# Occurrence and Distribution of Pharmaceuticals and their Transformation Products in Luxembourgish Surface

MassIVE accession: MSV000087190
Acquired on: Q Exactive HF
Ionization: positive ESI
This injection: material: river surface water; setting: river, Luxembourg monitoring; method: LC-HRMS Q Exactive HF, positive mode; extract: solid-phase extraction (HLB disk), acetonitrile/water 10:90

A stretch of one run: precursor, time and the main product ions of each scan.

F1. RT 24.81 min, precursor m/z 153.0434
peak 56.965 21; peak 70.981 21; peak 88.953 53; peak 88.991 9; peak 104.948 68; peak 106.964 100; peak 116.948 7; peak 118.964 20; peak 120.979 45; peak 122.959 10; peak 124.974 4; peak 125.039 13; peak 134.959 10; peak 136.974 4

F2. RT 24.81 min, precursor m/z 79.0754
peak 61.011 34; peak 62.019 8; peak 62.990 3; peak 63.998 100

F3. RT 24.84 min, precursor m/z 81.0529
peak 54.042 1; peak 63.007 6; peak 64.014 1; peak 65.994 19; peak 79.054 1; peak 81.053 100

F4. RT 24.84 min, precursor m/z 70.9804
peak 51.562 5; peak 56.965 100; peak 58.907 4; peak 66.531 5; peak 70.981 73

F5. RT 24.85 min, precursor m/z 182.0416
peak 84.960 100; peak 85.963 36; peak 102.970 14; peak 103.974 5; peak 116.986 12; peak 117.989 8; peak 120.981 3; peak 134.997 7; peak 136.000 6

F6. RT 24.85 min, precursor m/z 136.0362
peak 71.952 100; peak 77.951 3; peak 79.113 3; peak 91.054 4

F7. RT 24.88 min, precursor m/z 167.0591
peak 56.965 71; peak 70.981 100; peak 84.960 57; peak 88.991 40; peak 102.970 5; peak 103.007 9; peak 107.002 8; peak 116.986 6; peak 121.017 12; peak 134.997 3

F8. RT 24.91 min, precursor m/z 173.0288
peak 116.966 5; peak 130.982 11; peak 144.998 10; peak 156.998 6; peak 159.013 100; peak 173.029 26

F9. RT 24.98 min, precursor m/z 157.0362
peak 60.958 14; peak 74.931 6; peak 74.974 9; peak 92.950 100; peak 108.941 66; peak 110.957 96; peak 120.941 6; peak 122.957 21; peak 124.972 49; peak 126.952 16; peak 128.967 6; peak 138.952 13; peak 140.968 9; peak 142.078 7

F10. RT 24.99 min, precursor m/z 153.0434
peak 56.965 27; peak 70.981 37; peak 88.953 54; peak 88.991 12; peak 104.948 70; peak 106.964 100; peak 111.023 4; peak 116.948 8; peak 118.964 20; peak 120.979 41; peak 122.959 8; peak 125.039 32; peak 134.959 10; peak 139.055 4

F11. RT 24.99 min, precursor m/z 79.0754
peak 61.011 33; peak 62.019 9; peak 62.990 4; peak 63.998 100

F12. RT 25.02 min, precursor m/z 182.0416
peak 84.960 100; peak 85.963 35; peak 102.970 12; peak 103.974 5; peak 116.986 13; peak 117.989 7; peak 120.981 4; peak 134.997 8; peak 136.000 6; peak 150.027 4

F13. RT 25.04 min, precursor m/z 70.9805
peak 56.965 100; peak 57.946 3; peak 58.218 3; peak 60.071 3; peak 63.662 3; peak 70.981 53

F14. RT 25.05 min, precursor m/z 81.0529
peak 63.007 9; peak 64.014 2; peak 64.986 1; peak 65.994 26; peak 79.054 2; peak 81.053 100

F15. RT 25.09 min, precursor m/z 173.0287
peak 116.966 5; peak 130.982 10; peak 144.998 11; peak 156.998 6; peak 159.013 100; peak 173.029 28

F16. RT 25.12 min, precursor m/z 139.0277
peak 69.034 11; peak 74.931 17; peak 88.953 5; peak 93.013 3; peak 97.065 4; peak 111.023 37; peak 121.040 20; peak 121.101 4; peak 125.039 100

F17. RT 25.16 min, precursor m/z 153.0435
peak 56.965 36; peak 70.981 37; peak 88.953 38; peak 88.991 16; peak 104.948 71; peak 106.964 100; peak 111.023 5; peak 116.948 7; peak 118.964 22; peak 120.979 44; peak 122.959 10; peak 125.039 47; peak 134.959 10; peak 136.974 5

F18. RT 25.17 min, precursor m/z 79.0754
peak 61.011 35; peak 62.019 8; peak 62.990 3; peak 63.998 100

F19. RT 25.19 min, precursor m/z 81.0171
peak 63.007 22; peak 64.014 5; peak 65.994 60; peak 79.054 3; peak 81.017 100

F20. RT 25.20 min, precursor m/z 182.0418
peak 84.960 100; peak 85.963 31; peak 90.948 16; peak 102.970 14; peak 103.974 6; peak 104.963 12; peak 108.958 5; peak 116.986 9; peak 117.989 6; peak 122.974 6; peak 134.997 8; peak 136.000 8; peak 150.027 8; peak 159.014 9

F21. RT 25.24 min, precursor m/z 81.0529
peak 63.007 10; peak 64.014 2; peak 64.986 1; peak 65.994 27; peak 79.054 1; peak 81.053 100

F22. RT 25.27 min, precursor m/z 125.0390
peak 61.928 4; peak 62.936 10; peak 69.034 4; peak 79.939 6; peak 92.901 12; peak 93.013 7; peak 95.933 6; peak 96.941 6; peak 97.008 19; peak 108.941 42; peak 110.957 33; peak 111.023 100; peak 122.957 9; peak 125.039 88

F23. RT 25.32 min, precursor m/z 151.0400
peak 56.942 6; peak 72.937 5; peak 74.953 6; peak 86.953 14; peak 88.969 43; peak 90.948 9; peak 102.948 14; peak 104.963 100; peak 118.979 37; peak 122.974 13; peak 136.990 19

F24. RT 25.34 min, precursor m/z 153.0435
peak 56.965 30; peak 70.981 19; peak 84.960 13; peak 88.908 11; peak 88.953 31; peak 88.991 11; peak 104.948 64; peak 104.963 23; peak 106.964 100; peak 118.964 20; peak 120.979 46; peak 122.959 14; peak 125.039 39; peak 134.959 12

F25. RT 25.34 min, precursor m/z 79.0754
peak 61.011 34; peak 62.019 8; peak 62.990 3; peak 63.998 100

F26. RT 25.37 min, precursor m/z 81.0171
peak 63.007 21; peak 64.014 5; peak 64.986 2; peak 65.994 60; peak 79.054 2; peak 81.017 100

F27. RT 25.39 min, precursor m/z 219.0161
peak 130.982 7; peak 144.998 28; peak 159.013 100; peak 173.029 21; peak 205.001 3; peak 219.017 13

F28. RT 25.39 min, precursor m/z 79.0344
peak 61.011 34; peak 62.019 8; peak 62.990 4; peak 63.998 100

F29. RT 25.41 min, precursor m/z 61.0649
peak 61.011 21; peak 61.040 18; peak 61.065 100; peak 61.084 15

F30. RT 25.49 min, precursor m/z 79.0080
peak 61.011 34; peak 62.019 8; peak 62.990 4; peak 63.998 100

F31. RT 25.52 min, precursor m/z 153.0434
peak 56.965 23; peak 70.981 16; peak 84.960 32; peak 88.953 19; peak 88.991 10; peak 104.948 66; peak 104.963 23; peak 106.964 100; peak 118.964 18; peak 120.979 43; peak 122.959 15; peak 122.974 10; peak 125.039 21; peak 134.959 11

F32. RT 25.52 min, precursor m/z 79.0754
peak 61.011 34; peak 62.019 8; peak 62.990 4; peak 63.998 100

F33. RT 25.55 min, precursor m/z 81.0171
peak 63.007 22; peak 64.014 5; peak 64.986 2; peak 65.994 60; peak 79.054 2; peak 81.017 100

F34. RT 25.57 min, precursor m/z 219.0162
peak 116.966 3; peak 130.982 8; peak 144.998 27; peak 159.013 100; peak 173.029 17; peak 219.017 11

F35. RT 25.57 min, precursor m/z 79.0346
peak 61.011 34; peak 62.019 9; peak 62.990 4; peak 63.998 100

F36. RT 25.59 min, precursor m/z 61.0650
peak 61.011 44; peak 61.040 38; peak 61.065 100; peak 61.084 21

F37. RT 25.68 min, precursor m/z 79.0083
peak 61.011 34; peak 62.019 8; peak 62.990 4; peak 63.998 100

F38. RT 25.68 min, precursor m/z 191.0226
peak 100.076 5; peak 115.980 10; peak 119.049 100; peak 131.974 16; peak 133.990 6; peak 145.967 11; peak 149.985 7; peak 159.969 8; peak 160.051 4; peak 163.977 12; peak 164.107 4; peak 177.957 7; peak 177.980 5; peak 177.993 4

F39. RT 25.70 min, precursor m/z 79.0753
peak 61.011 35; peak 62.019 8; peak 62.990 4; peak 63.998 100

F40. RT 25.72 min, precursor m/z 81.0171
peak 63.007 21; peak 64.014 5; peak 64.986 2; peak 65.994 60; peak 79.054 2; peak 81.017 100

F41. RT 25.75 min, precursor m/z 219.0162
peak 130.982 8; peak 144.998 27; peak 159.013 100; peak 173.029 15; peak 219.017 12

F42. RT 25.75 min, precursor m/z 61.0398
peak 61.011 85; peak 61.040 62; peak 61.065 100; peak 61.084 30

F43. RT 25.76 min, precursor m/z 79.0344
peak 61.011 35; peak 62.019 9; peak 62.990 3; peak 63.998 100

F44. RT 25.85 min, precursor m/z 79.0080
peak 61.011 35; peak 62.019 8; peak 62.990 4; peak 63.998 100

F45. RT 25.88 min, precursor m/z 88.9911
peak 56.965 5; peak 71.069 4; peak 72.045 100

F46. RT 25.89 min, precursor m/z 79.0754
peak 61.011 34; peak 62.019 9; peak 62.990 4; peak 63.998 100

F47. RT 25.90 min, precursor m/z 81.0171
peak 63.007 22; peak 64.014 5; peak 64.986 2; peak 65.994 59; peak 79.054 3; peak 81.017 100

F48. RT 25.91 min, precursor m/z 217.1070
peak 55.055 3; peak 83.049 5; peak 83.086 4; peak 85.065 4; peak 101.060 4; peak 111.044 19; peak 127.075 3; peak 129.055 6; peak 143.002 5; peak 155.070 77; peak 157.018 18; peak 173.081 16; peak 199.097 4; peak 217.106 100

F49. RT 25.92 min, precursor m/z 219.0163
peak 130.982 8; peak 141.001 3; peak 144.998 26; peak 159.013 100; peak 173.029 12; peak 219.017 11

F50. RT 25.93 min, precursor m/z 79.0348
peak 61.011 34; peak 62.019 9; peak 62.990 4; peak 63.998 100

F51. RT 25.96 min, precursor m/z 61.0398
peak 61.011 100; peak 61.040 67; peak 61.065 76; peak 61.084 35

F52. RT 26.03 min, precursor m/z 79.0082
peak 61.011 35; peak 62.019 8; peak 62.990 3; peak 63.998 100

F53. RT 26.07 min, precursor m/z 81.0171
peak 63.007 22; peak 64.014 5; peak 64.986 2; peak 65.994 61; peak 79.054 3; peak 81.017 100

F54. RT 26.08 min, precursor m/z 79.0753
peak 61.011 34; peak 62.019 8; peak 62.990 4; peak 63.998 100

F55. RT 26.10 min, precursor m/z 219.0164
peak 130.982 8; peak 141.001 6; peak 144.998 29; peak 159.013 100; peak 173.029 9; peak 219.017 11

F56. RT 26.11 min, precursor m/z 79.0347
peak 61.011 34; peak 62.019 9; peak 62.990 4; peak 63.998 100

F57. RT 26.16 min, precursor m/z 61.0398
peak 61.011 100; peak 61.040 73; peak 61.065 54; peak 61.084 37

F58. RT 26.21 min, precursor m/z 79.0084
peak 61.011 34; peak 62.019 8; peak 62.990 4; peak 63.998 100

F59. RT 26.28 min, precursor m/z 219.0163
peak 95.049 4; peak 130.982 7; peak 141.001 8; peak 144.998 27; peak 159.013 100; peak 159.117 3; peak 173.029 9; peak 173.133 3; peak 219.017 10

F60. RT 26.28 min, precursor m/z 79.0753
peak 61.011 34; peak 62.019 8; peak 62.990 3; peak 63.998 100

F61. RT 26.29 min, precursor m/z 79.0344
peak 61.011 34; peak 62.019 8; peak 62.990 3; peak 63.998 100

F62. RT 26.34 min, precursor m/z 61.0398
peak 61.011 100; peak 61.040 98; peak 61.065 61; peak 61.084 48

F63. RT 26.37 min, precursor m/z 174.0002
peak 116.966 7; peak 117.966 4; peak 130.982 5; peak 131.953 3; peak 131.982 6; peak 145.997 6; peak 157.997 4; peak 159.013 11; peak 159.985 6; peak 160.014 100

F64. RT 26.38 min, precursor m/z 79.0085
peak 61.011 35; peak 62.019 9; peak 62.990 4; peak 63.998 100

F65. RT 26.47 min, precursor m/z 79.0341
peak 61.011 35; peak 62.019 8; peak 62.990 4; peak 63.998 100

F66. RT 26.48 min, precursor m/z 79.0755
peak 61.011 35; peak 62.019 8; peak 62.990 4; peak 63.998 100

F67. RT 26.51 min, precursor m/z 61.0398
peak 61.011 80; peak 61.040 100; peak 61.065 44; peak 61.084 35

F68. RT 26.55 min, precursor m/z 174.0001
peak 116.966 9; peak 117.966 4; peak 130.982 7; peak 131.953 4; peak 131.982 6; peak 145.997 6; peak 157.997 4; peak 159.013 12; peak 159.985 7; peak 160.014 100

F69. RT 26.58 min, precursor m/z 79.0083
peak 61.011 34; peak 62.019 8; peak 62.990 4; peak 63.998 100

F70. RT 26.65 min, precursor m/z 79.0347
peak 61.011 34; peak 62.019 8; peak 62.990 4; peak 63.998 100

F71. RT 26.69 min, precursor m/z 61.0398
peak 61.011 76; peak 61.040 100; peak 61.065 38; peak 61.084 36

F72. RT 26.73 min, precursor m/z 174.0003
peak 116.966 9; peak 117.966 4; peak 130.982 6; peak 131.954 4; peak 131.982 6; peak 145.997 6; peak 157.997 4; peak 159.013 12; peak 159.985 7; peak 160.014 100

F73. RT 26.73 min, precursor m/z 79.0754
peak 61.011 34; peak 62.019 9; peak 62.990 4; peak 63.998 100

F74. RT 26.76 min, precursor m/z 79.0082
peak 61.011 35; peak 62.019 9; peak 62.990 4; peak 63.998 100

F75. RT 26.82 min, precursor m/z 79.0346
peak 61.011 34; peak 62.019 8; peak 62.990 4; peak 63.998 100

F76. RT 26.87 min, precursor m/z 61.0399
peak 61.011 68; peak 61.040 100; peak 61.065 33; peak 61.084 30

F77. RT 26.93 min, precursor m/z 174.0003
peak 116.966 10; peak 117.966 4; peak 130.982 6; peak 131.953 5; peak 131.982 6; peak 145.997 6; peak 157.997 3; peak 159.013 12; peak 159.985 8; peak 160.014 100

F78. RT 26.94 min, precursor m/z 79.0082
peak 61.011 34; peak 62.019 8; peak 62.990 4; peak 63.998 100

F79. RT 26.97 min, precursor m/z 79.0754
peak 61.011 35; peak 62.019 8; peak 62.990 4; peak 63.998 100

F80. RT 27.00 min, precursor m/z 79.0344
peak 61.011 35; peak 62.019 9; peak 62.990 4; peak 63.998 100

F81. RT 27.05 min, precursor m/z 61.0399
peak 61.011 69; peak 61.029 13; peak 61.040 100; peak 61.065 40; peak 61.084 32

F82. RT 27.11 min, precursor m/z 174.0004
peak 116.966 11; peak 117.966 4; peak 130.982 7; peak 131.953 5; peak 131.982 6; peak 145.997 5; peak 157.997 4; peak 159.013 12; peak 159.985 8; peak 160.014 100

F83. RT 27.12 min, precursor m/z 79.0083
peak 61.011 34; peak 62.019 8; peak 62.990 4; peak 63.998 100

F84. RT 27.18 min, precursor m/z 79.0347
peak 61.011 35; peak 62.019 9; peak 62.990 4; peak 63.998 100

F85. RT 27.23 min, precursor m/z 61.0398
peak 61.011 60; peak 61.029 13; peak 61.040 100; peak 61.065 28; peak 61.084 28

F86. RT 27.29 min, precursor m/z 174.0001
peak 116.966 11; peak 117.966 4; peak 130.982 7; peak 131.953 5; peak 131.982 7; peak 145.997 6; peak 157.997 4; peak 159.013 13; peak 159.985 9; peak 160.014 100

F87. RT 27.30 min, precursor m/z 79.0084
peak 61.011 34; peak 62.019 8; peak 62.990 4; peak 63.998 100

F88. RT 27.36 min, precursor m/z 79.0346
peak 61.011 35; peak 62.019 8; peak 62.990 4; peak 63.998 100

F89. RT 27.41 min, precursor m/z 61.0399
peak 61.011 67; peak 61.029 19; peak 61.040 100; peak 61.065 29; peak 61.084 30

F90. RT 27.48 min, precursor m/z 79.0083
peak 61.011 35; peak 62.019 8; peak 62.990 4; peak 63.998 100

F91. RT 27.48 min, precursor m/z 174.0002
peak 116.966 12; peak 117.966 4; peak 130.982 8; peak 131.953 5; peak 131.982 6; peak 132.081 3; peak 145.997 7; peak 157.997 4; peak 159.013 13; peak 159.985 10; peak 160.014 100
